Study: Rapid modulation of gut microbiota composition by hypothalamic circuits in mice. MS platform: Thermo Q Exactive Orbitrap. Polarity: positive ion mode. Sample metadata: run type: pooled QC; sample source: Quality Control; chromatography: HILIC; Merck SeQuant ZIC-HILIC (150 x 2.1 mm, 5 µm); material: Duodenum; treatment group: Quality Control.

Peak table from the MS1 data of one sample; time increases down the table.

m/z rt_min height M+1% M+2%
103.054 13.07 8.0e4 - -
152.058 13.07 7.8e4 - -
208.119 13.07 7.5e4 - -
414.198 13.07 7.3e4 - -
166.094 13.07 7.2e4 - -
634.540 13.07 6.8e4 - -
127.050 13.07 6.4e4 - -
178.123 13.07 5.3e4 - -
200.103 13.07 4.6e4 - -
107.049 13.07 4.5e4 - -
172.097 13.07 4.3e4 - -
109.072 13.07 4.2e4 - -
235.092 13.12 1.7e5 - -
415.193 13.12 1.7e5 - -
190.144 13.12 1.0e5 - -
154.086 13.12 7.2e4 - -
377.324 13.12 6.6e4 - -
380.326 13.12 6.2e4 - -
400.295 13.12 5.8e4 - -
170.081 13.12 5.8e4 - -
182.092 13.12 5.2e4 - -
149.071 13.12 4.6e4 - -
118.122 13.12 4.4e4 - -
100.050 13.12 4.2e4 - -
146.081 13.17 1.8e6 - -
74.096 13.17 1.5e6 - -
115.063 13.17 1.3e6 - -
123.055 13.17 1.3e6 - -
79.990 13.17 1.0e6 - -
204.098 13.17 6.1e5 - -
430.302 13.17 3.1e5 - -
142.948 13.17 2.3e5 - -
83.081 13.17 2.1e5 - -
319.124 13.17 1.7e5 - -
469.276 13.17 1.5e5 - -
387.271 13.17 1.5e5 - -
157.061 13.17 1.4e5 - -
419.242 13.17 1.4e5 - -
81.042 13.17 1.3e5 - -
100.112 13.17 1.0e5 - -
97.040 13.17 8.5e4 - -
444.318 13.17 7.6e4 - -
152.107 13.17 7.2e4 - -
388.253 13.17 7.0e4 - -
186.087 13.17 6.9e4 - -
212.149 13.17 6.8e4 - -
166.098 13.17 6.3e4 - -
171.113 13.17 6.3e4 - -
124.087 13.17 6.1e4 - -
126.091 13.17 6.1e4 - -
180.990 13.17 6.1e4 - -
138.066 13.17 5.6e4 - -
377.299 13.17 5.6e4 - -
256.175 13.17 5.2e4 - -
228.134 13.17 4.8e4 - -
124.043 13.17 4.0e4 - -
223.988 13.17 3.8e4 - -
174.124 13.17 3.8e4 - -
227.125 13.23 1.3e6 - -
248.124 13.23 9.7e5 - -
121.065 13.23 8.0e5 7 -
373.281 13.23 5.1e5 18 -
401.287 13.23 3.6e5 - -
121.076 13.23 3.4e5 - -
75.063 13.23 2.8e5 - -
161.107 13.23 2.5e5 - -
75.057 13.23 2.3e5 - -
149.074 13.23 1.9e5 - -
114.128 13.23 1.7e5 - -
375.223 13.23 1.5e5 - -
110.060 13.23 1.5e5 - -
139.095 13.23 1.4e5 - -
228.196 13.23 1.2e5 - -
601.334 13.23 1.2e5 - -
143.118 13.23 1.1e5 - -
123.100 13.23 1.1e5 - -
152.082 13.23 9.6e4 - -
185.092 13.23 8.8e4 - -
107.967 13.23 8.5e4 - -
179.118 13.23 8.2e4 - -
181.134 13.23 7.9e4 - -
187.144 13.23 7.9e4 - -
224.113 13.23 7.6e4 - -
434.780 13.23 7.6e4 - -
122.060 13.23 6.5e4 - -
137.065 13.23 6.3e4 - -
409.314 13.23 6.3e4 - -
219.134 13.23 6.2e4 - -
406.294 13.23 4.0e4 - -
110.059 13.33 1.1e5 - -
540.314 13.39 2.9e5 - -
83.040 13.39 2.2e5 - -
100.076 13.44 1.1e6 - -
794.298 13.44 1.1e6 - -
371.169 13.44 8.8e5 - -
553.169 13.44 5.9e5 - -
117.066 13.44 3.5e5 - -
64.777 13.44 2.2e5 - -
92.003 13.44 1.7e5 - -
443.589 13.44 1.6e5 - -
